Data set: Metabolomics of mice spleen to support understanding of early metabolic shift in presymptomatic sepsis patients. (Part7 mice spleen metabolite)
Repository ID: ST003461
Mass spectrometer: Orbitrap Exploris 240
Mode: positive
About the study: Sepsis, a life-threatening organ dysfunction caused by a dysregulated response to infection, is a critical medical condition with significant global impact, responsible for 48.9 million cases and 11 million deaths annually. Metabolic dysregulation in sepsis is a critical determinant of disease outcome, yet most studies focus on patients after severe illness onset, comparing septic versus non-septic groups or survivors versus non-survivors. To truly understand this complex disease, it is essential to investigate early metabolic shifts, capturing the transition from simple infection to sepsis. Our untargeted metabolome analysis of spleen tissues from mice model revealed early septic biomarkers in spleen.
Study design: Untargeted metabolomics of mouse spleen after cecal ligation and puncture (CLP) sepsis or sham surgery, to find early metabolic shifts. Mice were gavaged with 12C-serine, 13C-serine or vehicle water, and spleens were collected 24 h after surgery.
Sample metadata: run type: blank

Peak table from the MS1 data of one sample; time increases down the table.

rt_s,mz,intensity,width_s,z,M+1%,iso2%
350,200.184,1.7e4,19,-,-,-
351,206.139,1.7e5,5,-,-,-
351,273.094,2.5e4,4,-,-,-
351,125.071,1.8e4,22,-,-,-
351,182.081,1.7e4,11,-,-,-
352,165.112,8.0e4,6,-,-,-
352,484.828,5.9e4,33,-,-,-
352,363.790,4.8e4,60,-,-,-
352,181.072,3.6e4,4,-,-,-
352,167.972,2.8e4,33,-,-,-
352,185.128,2.6e4,23,-,-,-
352,76.076,1.8e4,20,-,-,-
353,252.109,1.6e5,4,-,-,-
353,209.102,1.8e4,6,-,-,-
353,141.055,1.7e4,4,-,-,-
354,312.181,4.0e4,3,-,-,-
354,422.804,3.2e4,70,-,-,-
354,210.113,2.2e4,33,-,-,-
354,472.780,1.9e4,21,-,-,-
354,291.141,3.5e4,3,-,-,-
354,129.055,2.1e4,21,-,-,-
354,454.767,1.9e4,14,-,-,-
354,101.107,1.9e4,32,-,-,-
354,466.818,1.8e4,19,-,-,-
355,269.159,3.8e5,4,1,9,-
355,270.155,1.7e5,3,-,-,-
355,235.118,5.6e4,3,-,-,-
355,103.039,2.9e4,12,-,-,-
355,209.128,2.8e4,4,-,-,-
355,161.981,2.0e4,7,-,-,-
356,258.170,2.1e5,4,-,-,-
357,159.102,3.6e5,4,-,-,-
357,71.049,7.9e4,4,-,-,-
357,194.139,4.5e4,3,-,-,-
357,122.974,3.5e4,34,-,-,-
357,155.118,3.1e4,22,-,-,-
357,155.070,2.3e4,24,-,-,-
357,124.097,1.8e4,6,-,-,-
357,252.123,1.8e4,24,-,-,-
357,95.060,6.7e4,6,-,-,-
357,109.076,2.0e4,5,-,-,-
357,152.128,2.0e4,5,-,-,-
358,344.228,3.7e5,3,-,-,-
358,281.912,5.8e4,154,-,-,-
358,142.086,4.7e4,77,-,-,-
358,81.954,2.7e4,35,-,-,-
358,253.216,2.2e4,36,-,-,-
359,199.108,6.1e4,4,-,-,-
359,282.170,2.3e4,18,-,-,-
359,93.070,2.1e4,10,-,-,-
359,346.009,1.9e4,32,-,-,-
359,183.149,1.6e5,3,-,-,-
359,165.112,1.2e5,4,-,-,-
359,103.075,6.3e4,4,-,-,-
359,253.163,3.9e4,6,-,-,-
359,127.087,2.2e4,124,-,-,-
360,133.086,3.3e5,4,-,-,-
360,261.131,1.1e5,3,-,-,-
360,177.112,1.1e5,4,-,-,-
360,485.811,6.1e4,41,-,-,-
360,499.827,3.1e4,58,-,-,-
360,197.128,2.2e4,4,-,-,-
360,272.258,2.1e4,6,-,-,-
360,146.974,1.8e4,14,-,-,-
360,380.815,1.8e4,20,-,-,-
361,256.175,4.2e5,4,-,-,-
361,186.112,7.3e4,5,-,-,-
361,167.082,1.9e4,17,-,-,-
361,163.112,1.8e4,13,-,-,-
361,195.113,4.3e4,5,-,-,-
361,129.091,2.8e4,8,-,-,-
361,266.175,2.5e4,5,-,-,-
361,98.096,2.0e4,29,-,-,-
362,269.197,6.2e4,4,-,-,-
362,472.781,1.9e4,8,-,-,-
363,313.186,3.6e5,5,1,13,-
363,208.133,1.3e5,8,-,-,-
363,114.066,7.2e4,51,-,-,-
363,164.093,3.6e4,6,-,-,-
363,294.920,3.3e4,59,-,-,-
363,336.931,2.2e4,30,-,-,-
364,330.212,1.6e5,5,1,17,-
364,104.107,2.5e4,24,-,-,-
364,191.000,1.9e4,5,-,-,-
364,256.263,1.8e4,4,-,-,-
364,347.145,1.3e5,3,-,-,-
364,168.138,6.8e4,12,-,-,-
364,172.097,2.4e4,26,-,-,-
364,166.050,2.1e4,40,-,-,-
364,197.173,1.9e4,6,-,-,-
365,125.071,2.1e4,10,-,-,-
365,177.993,2.1e4,9,-,-,-
365,90.948,1.8e4,10,-,-,-
366,328.160,1.2e5,4,-,-,-
366,188.129,2.7e4,8,-,-,-
366,678.291,2.0e5,4,2,75,-
366,172.141,2.3e4,10,-,-,-
366,154.086,1.9e4,31,-,-,-
367,388.254,3.2e5,3,-,-,-
367,135.102,3.0e5,8,1,8,-
367,117.091,2.0e5,8,-,-,-
367,157.083,1.9e5,7,-,-,-
367,203.091,9.6e4,3,-,-,-
367,152.128,6.3e4,8,-,-,-
367,240.144,3.8e4,12,-,-,-
367,286.186,2.7e4,3,-,-,-
367,237.133,2.7e4,5,-,-,-
368,222.149,3.7e5,3,1,13,-
368,113.096,3.7e5,6,1,8,-
368,158.118,3.0e5,6,1,10,-
368,95.086,1.6e5,6,-,-,-
368,203.139,1.6e5,6,-,-,-
368,177.112,1.5e5,4,-,-,-
368,241.095,8.7e4,5,-,-,-
368,125.107,5.5e4,7,-,-,-
368,219.123,5.2e4,8,-,-,-
368,161.117,4.0e4,4,-,-,-
368,233.102,4.5e4,4,-,-,-
368,216.086,4.0e4,78,-,-,-
368,103.039,2.4e4,8,-,-,-
368,355.288,2.3e4,13,-,-,-
368,146.938,2.0e4,7,-,-,-
368,209.115,2.0e4,7,-,-,-
368,76.076,1.8e4,6,-,-,-
369,297.154,3.3e5,3,-,-,-
369,282.170,2.2e5,4,-,-,-
370,179.128,1.5e5,4,-,-,-
370,184.144,1.0e5,5,-,-,-
370,201.110,5.3e4,4,-,-,-
370,227.089,4.6e4,8,-,-,-
370,215.032,3.4e4,3,-,-,-
370,185.081,3.3e4,8,-,-,-
370,119.070,3.2e4,29,-,-,-
370,139.123,3.1e4,12,-,-,-
370,129.055,3.8e4,38,-,-,-
370,97.040,2.7e4,38,-,-,-
370,210.113,2.2e4,19,-,-,-
371,209.138,3.9e5,3,-,-,-
371,177.076,1.2e5,5,-,-,-
371,577.708,2.4e4,12,-,-,-
371,99.055,2.3e4,44,-,-,-
372,160.133,5.3e4,3,-,-,-
372,111.044,3.7e4,17,-,-,-
372,131.951,2.8e4,44,-,-,-
373,171.115,1.2e5,3,-,-,-
373,156.152,4.3e4,3,-,-,-
373,216.123,3.4e4,5,-,-,-
373,129.091,3.0e4,18,-,-,-
373,85.028,2.4e4,47,-,-,-
373,167.082,2.2e4,13,-,-,-
373,394.831,2.1e4,10,-,-,-
373,374.239,2.5e5,4,1,18,-
373,357.212,1.7e5,4,-,-,-
373,190.107,2.6e4,5,-,-,-
373,346.009,2.5e4,5,-,-,-
373,151.985,2.5e4,57,-,-,-
373,281.247,2.3e4,11,-,-,-
373,169.097,2.2e4,12,-,-,-
373,200.184,2.2e4,5,-,-,-
373,138.128,2.1e4,5,-,-,-
374,432.280,1.9e5,2,-,-,-
374,173.081,3.5e4,13,-,-,-
374,149.985,2.2e4,10,-,-,-
374,257.211,2.0e4,18,-,-,-
375,264.160,4.0e4,4,-,-,-
375,67.054,3.3e4,22,-,-,-
375,267.232,1.8e4,11,-,-,-
375,224.114,2.5e4,11,-,-,-
375,177.993,2.3e4,6,-,-,-
375,138.055,2.2e4,17,-,-,-
376,372.186,2.9e5,4,-,-,-
376,187.144,1.7e5,3,-,-,-
376,170.118,1.2e5,4,-,-,-
376,233.102,3.8e4,5,-,-,-
376,273.094,3.3e4,6,-,-,-
377,209.138,3.2e5,4,-,-,-
377,481.817,3.5e4,58,-,-,-
377,145.086,2.5e4,36,-,-,-
377,253.216,2.1e4,4,-,-,-
377,211.144,4.7e4,6,-,-,-
377,175.096,4.3e4,34,-,-,-
377,143.064,3.0e4,22,-,-,-
377,94.065,2.8e4,53,-,-,-
377,232.170,2.6e4,3,-,-,-
377,256.263,1.9e4,5,-,-,-
378,122.096,1.6e5,4,-,-,-
378,263.149,5.5e4,4,-,-,-
378,248.149,5.1e4,3,-,-,-
378,197.066,4.0e4,13,-,-,-
378,122.974,3.0e4,18,-,-,-
379,330.212,1.9e5,4,-,-,-
379,341.181,1.1e5,3,-,-,-
379,183.050,4.6e4,6,-,-,-
379,145.967,2.8e4,63,-,-,-
379,109.076,2.0e4,9,-,-,-
380,227.175,3.5e5,5,1,14,-
380,169.086,2.7e5,5,-,-,-
380,187.097,1.2e5,4,-,-,-
380,109.065,9.8e4,6,-,-,-
380,100.039,2.2e4,54,-,-,-
380,152.100,1.9e4,6,-,-,-
380,199.144,1.3e5,4,-,-,-
380,204.123,1.1e5,4,-,-,-
380,284.170,1.0e5,3,-,-,-
380,266.147,9.5e4,4,-,-,-
380,152.020,9.1e4,5,-,-,-
380,267.144,8.1e4,3,-,-,-
380,154.123,7.7e4,4,-,-,-
380,244.166,4.4e4,3,-,-,-
380,269.136,2.5e4,3,-,-,-
381,183.102,4.0e5,6,1,10,-
381,271.227,2.6e4,146,-,-,-
381,125.071,2.5e4,14,-,-,-
381,230.139,2.2e4,5,-,-,-
381,200.184,2.0e4,10,-,-,-
382,418.265,2.7e5,4,1,21,-
382,239.137,2.2e5,4,-,-,-
382,172.133,2.0e5,4,-,-,-
382,112.112,5.5e4,3,-,-,-
382,401.238,4.2e4,3,-,-,-
382,140.107,3.7e4,4,-,-,-
382,127.039,2.4e4,9,-,-,-
382,355.288,2.4e4,8,-,-,-
382,297.154,1.8e4,6,-,-,-
382,287.081,8.4e4,3,-,-,-
382,163.112,2.6e4,21,-,-,-
382,163.039,2.6e4,8,-,-,-
382,150.055,2.6e4,9,-,-,-
382,166.050,2.3e4,16,-,-,-
382,269.211,2.2e4,19,-,-,-
383,416.213,3.3e5,3,-,-,-
383,467.801,2.4e4,10,-,-,-
384,253.164,4.1e5,3,-,-,-
384,188.152,2.0e5,3,-,-,-
384,102.091,1.3e5,26,-,-,-
384,283.213,1.0e5,3,-,-,-
384,216.123,5.2e4,3,-,-,-
384,181.086,5.1e4,13,-,-,-
384,262.878,2.2e4,7,-,-,-
384,182.009,2.1e4,15,-,-,-
384,197.128,6.8e4,4,-,-,-
384,237.133,4.7e4,4,-,-,-
384,119.086,2.9e4,31,-,-,-
384,112.076,2.6e4,24,-,-,-
384,226.134,2.0e4,4,-,-,-
385,278.233,1.7e5,4,-,-,-
385,537.202,8.7e4,3,-,-,-
385,246.206,4.9e4,4,-,-,-
385,448.275,3.6e4,3,-,-,-
385,168.138,2.5e4,3,-,-,-
385,522.753,2.0e4,9,-,-,-
385,168.123,1.9e4,5,-,-,-
386,211.144,9.9e4,5,-,-,-
386,298.186,3.3e4,4,-,-,-
386,374.239,1.4e5,4,-,-,-
386,207.099,7.2e4,3,-,-,-
386,149.096,3.2e4,13,-,-,-
386,470.812,2.6e4,6,-,-,-
386,146.060,2.5e4,3,-,-,-
386,172.097,2.0e4,8,-,-,-
387,279.134,1.7e5,3,-,-,-
387,292.175,6.8e4,4,-,-,-
387,141.031,3.0e4,31,-,-,-
387,117.102,2.7e4,3,-,-,-
388,156.102,2.3e5,3,-,-,-
388,462.291,1.3e5,3,-,-,-
388,298.097,1.1e5,3,-,-,-
388,174.112,8.9e4,3,-,-,-
388,139.075,8.0e4,45,-,-,-
388,270.191,6.4e4,3,-,-,-
388,196.095,5.9e4,4,-,-,-
388,138.091,3.4e4,27,-,-,-
388,70.048,3.2e4,76,-,-,-
388,162.128,3.1e4,35,-,-,-
388,129.102,2.7e4,3,-,-,-
388,253.216,2.3e4,10,-,-,-
388,234.134,2.3e4,5,-,-,-
388,230.139,2.1e4,5,-,-,-
389,125.060,5.0e4,34,-,-,-
389,182.118,3.1e4,23,-,-,-
389,332.860,2.8e4,46,-,-,-
389,257.211,2.8e4,8,-,-,-
389,219.123,2.2e4,6,-,-,-
389,181.122,2.0e4,8,-,-,-
389,355.288,1.9e4,4,-,-,-
389,328.197,1.9e5,3,-,-,-
389,460.239,1.7e5,3,-,-,-
389,222.149,1.4e5,6,-,-,-
389,148.097,6.0e4,342,-,-,-
389,269.248,4.3e4,332,-,-,-
389,122.060,4.1e4,7,-,-,-
389,212.126,3.5e4,4,-,-,-
389,119.019,3.2e4,72,-,-,-
389,184.097,2.7e4,56,-,-,-
389,130.032,2.0e4,6,-,-,-
389,577.708,1.9e4,6,-,-,-
390,158.118,1.2e5,6,-,-,-
390,179.128,8.9e4,8,-,-,-
390,180.100,5.8e4,6,-,-,-
390,133.959,3.6e4,81,-,-,-
390,145.086,2.7e4,17,-,-,-
390,206.139,2.3e4,3,-,-,-
390,195.100,2.1e4,4,-,-,-
391,218.139,7.7e4,4,-,-,-
391,680.369,7.3e4,3,-,-,-
391,182.154,3.1e4,4,-,-,-
391,185.128,3.0e4,42,-,-,-
391,381.800,2.3e4,8,-,-,-
391,177.139,2.1e4,15,-,-,-
391,665.289,2.1e5,4,2,73,-
391,191.128,7.2e4,8,-,-,-
391,209.165,5.9e4,3,-,-,-
391,198.112,3.2e4,15,-,-,-
391,200.184,2.1e4,5,-,-,-
392,297.191,1.8e5,3,-,-,-
392,314.217,1.6e5,3,-,-,-
392,160.133,1.1e5,4,-,-,-
392,114.128,7.4e4,2,-,-,-
392,182.115,5.5e4,3,-,-,-
392,336.931,2.7e4,20,-,-,-
393,673.357,1.3e5,3,-,-,-
393,157.086,6.7e4,8,-,-,-
393,190.159,4.4e4,20,-,-,-
393,257.100,4.3e4,5,-,-,-
393,290.160,2.9e4,4,-,-,-
393,210.112,2.6e4,12,-,-,-
393,163.075,2.5e4,15,-,-,-
393,99.055,2.4e4,11,-,-,-
393,195.088,1.8e5,3,-,-,-
393,418.265,1.8e5,4,-,-,-
393,213.073,9.9e4,3,-,-,-
393,168.138,3.6e4,19,-,-,-
393,241.216,2.9e4,135,-,-,-
393,110.060,2.6e4,11,-,-,-
393,239.089,2.3e4,17,-,-,-
393,121.065,2.1e4,6,-,-,-
394,504.265,1.4e5,3,-,-,-
394,197.081,7.4e4,4,-,-,-
394,673.276,5.6e4,3,-,-,-
394,342.212,5.1e4,3,-,-,-
394,122.009,3.4e4,236,-,-,-
394,71.086,3.1e4,73,-,-,-
394,205.047,2.9e4,35,-,-,-
395,223.154,2.7e5,7,-,-,-
395,415.254,1.1e5,2,-,-,-
395,336.202,4.3e4,3,-,-,-
395,191.154,4.0e4,34,-,-,-
395,198.149,2.9e4,6,-,-,-
395,187.144,2.4e4,6,-,-,-
395,326.269,2.1e4,4,-,-,-
396,769.265,2.7e5,3,1,46,25
396,389.129,9.6e4,3,-,-,-
396,177.091,8.9e4,4,-,-,-
396,155.118,3.9e4,9,-,-,-
396,245.137,3.6e4,9,-,-,-
396,472.781,3.4e4,29,-,-,-
396,162.112,2.2e4,10,-,-,-
396,490.286,3.4e5,3,1,25,-
396,372.223,2.4e5,3,-,-,-
396,312.165,8.2e4,3,-,-,-
396,201.123,3.3e4,55,-,-,-
396,188.143,3.0e4,18,-,-,-
396,215.070,2.7e4,15,-,-,-
397,225.160,2.5e5,4,-,-,-
397,125.032,5.6e4,48,-,-,-
397,267.120,3.5e4,26,-,-,-
397,130.123,2.7e4,21,-,-,-
397,119.070,2.6e4,13,-,-,-
398,187.096,1.9e5,5,-,-,-
398,111.080,1.2e5,16,-,-,-
398,363.249,1.1e5,3,-,-,-
398,204.123,6.2e4,8,-,-,-
398,209.078,6.1e4,9,-,-,-
398,260.149,2.9e4,20,-,-,-
398,481.817,2.8e4,14,-,-,-
398,170.154,2.6e4,17,-,-,-
398,462.291,1.3e5,3,-,-,-
398,314.175,1.2e5,3,-,-,-
398,548.291,1.0e5,3,-,-,-
398,355.288,2.1e4,10,-,-,-
399,334.223,3.9e5,3,1,19,-
399,262.165,3.3e5,3,-,-,-
399,358.244,1.4e5,3,-,-,-
399,244.154,7.8e4,5,-,-,-
399,136.076,6.4e4,6,-,-,-
399,284.147,6.1e4,3,-,-,-
400,350.254,1.3e5,4,-,-,-
400,212.118,1.3e5,4,-,-,-
400,142.123,1.1e5,4,-,-,-
400,97.101,7.2e4,6,-,-,-
400,248.113,6.3e4,20,-,-,-
400,182.116,5.3e4,4,-,-,-
400,230.139,2.8e4,9,-,-,-
400,100.932,2.1e4,9,-,-,-
400,534.312,2.7e5,4,1,26,-
400,160.133,1.6e5,4,-,-,-
400,213.160,7.2e4,110,-,-,-
400,189.112,4.6e4,9,-,-,-
400,153.139,3.5e4,3,-,-,-
400,162.055,2.8e4,4,-,-,-
